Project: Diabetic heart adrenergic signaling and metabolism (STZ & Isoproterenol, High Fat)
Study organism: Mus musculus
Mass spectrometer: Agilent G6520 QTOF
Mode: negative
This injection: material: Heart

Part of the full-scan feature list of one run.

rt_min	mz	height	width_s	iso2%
11.99	444.138	8.2e2	23	-
12.04	405.162	1.5e3	13	-
12.04	250.982	1.4e3	42	-
12.04	329.094	1.2e3	166	-
12.04	176.982	1.1e3	20	-
12.04	529.288	1.1e3	30	-
12.04	432.264	9.6e2	33	-
12.04	458.223	7.1e2	36	-
12.06	211.080	1.2e3	79	-
12.06	291.100	8.5e2	28	-
12.06	360.142	8.3e2	7	-
12.06	505.267	7.9e2	16	-
12.08	233.046	1.0e3	23	-
12.08	727.364	7.8e2	58	-
12.09	442.140	1.6e3	17	-
12.09	472.249	1.2e3	34	-
12.09	287.911	9.1e2	13	-
12.09	297.826	8.7e2	32	-
12.09	346.096	8.6e2	28	-
12.09	195.034	8.4e2	50	-
12.09	471.265	7.3e2	5	-
12.11	208.072	9.3e2	38	-
12.11	421.228	7.9e2	30	-
12.12	132.869	1.2e3	14	-
12.12	637.206	9.9e2	21	-
12.12	431.186	8.9e2	24	-
12.12	177.036	8.4e2	34	-
12.12	358.157	7.2e2	31	-
12.14	174.956	1.3e3	33	-
12.14	283.264	1.2e3	65	-
12.14	486.254	9.9e2	36	-
12.14	138.941	8.2e2	39	-
12.14	366.888	7.2e2	13	-
12.16	637.212	9.0e2	33	-
12.16	367.242	8.7e2	17	-
12.16	268.901	7.1e2	20	-
12.17	248.975	9.9e2	22	-
12.17	332.108	8.5e2	10	-
12.19	391.284	1.2e3	14	-
12.19	473.278	9.7e2	24	-
12.19	248.048	9.1e2	14	-
12.19	516.276	8.4e2	26	-
12.19	490.276	7.3e2	14	-
12.19	491.273	6.8e2	7	-
12.21	161.843	1.5e3	64	-
12.21	527.279	7.4e2	20	-
12.22	253.012	1.0e3	7	-
12.22	404.227	8.2e2	9	-
12.22	261.059	7.7e2	14	-
12.24	529.287	1.2e3	41	-
12.24	268.905	7.6e2	6	-
12.26	348.096	6.8e2	8	-
12.27	304.065	1.0e3	68	-
12.27	146.030	9.0e2	45	-
12.27	434.290	7.9e2	7	-
12.31	159.848	1.1e3	7	-
12.31	416.270	1.1e3	21	-
12.31	177.042	1.0e3	7	-
12.31	505.272	8.6e2	7	-
12.32	170.834	1.5e3	177	-
12.32	271.100	1.0e3	24	-
12.32	285.101	9.7e2	22	-
12.32	431.178	8.2e2	13	-
12.32	531.290	8.1e2	19	-
12.34	415.179	8.1e2	16	-
12.34	446.246	8.0e2	13	-
12.34	458.221	7.5e2	25	-
12.34	432.258	7.5e2	10	-
12.36	172.832	1.3e3	113	-
12.36	316.064	9.6e2	53	-
12.36	391.276	9.1e2	8	-
12.36	367.240	8.2e2	15	-
12.36	263.007	7.0e2	25	-
12.36	304.171	6.8e2	74	-
12.37	331.267	9.0e2	33	-
12.37	209.935	8.0e2	45	-
12.39	432.264	9.5e2	39	-
12.39	120.040	7.5e2	11	-
12.41	488.276	1.3e3	49	-
12.41	287.913	1.0e3	20	-
12.41	221.842	7.7e2	21	-
12.41	196.994	7.6e2	6	-
12.41	174.827	7.4e2	12	-
12.42	317.097	1.2e3	38	-
12.42	460.234	6.9e2	9	-
12.44	521.112	1.0e3	157	-
12.44	459.304	8.8e2	7	-
12.44	474.243	8.1e2	14	-
12.44	637.343	6.9e2	9	-
12.46	402.140	1.0e3	36	-
12.46	248.044	1.0e3	69	-
12.46	297.823	9.4e2	18	-
12.46	318.148	8.5e2	13	-
12.47	402.146	8.0e2	7	-
12.47	984.996	7.5e2	103	-
12.47	288.067	7.0e2	9	-
12.49	257.820	1.1e3	87	-
12.49	445.222	7.4e2	9	-
12.51	299.820	7.3e2	51	-
12.51	505.275	7.2e2	15	-
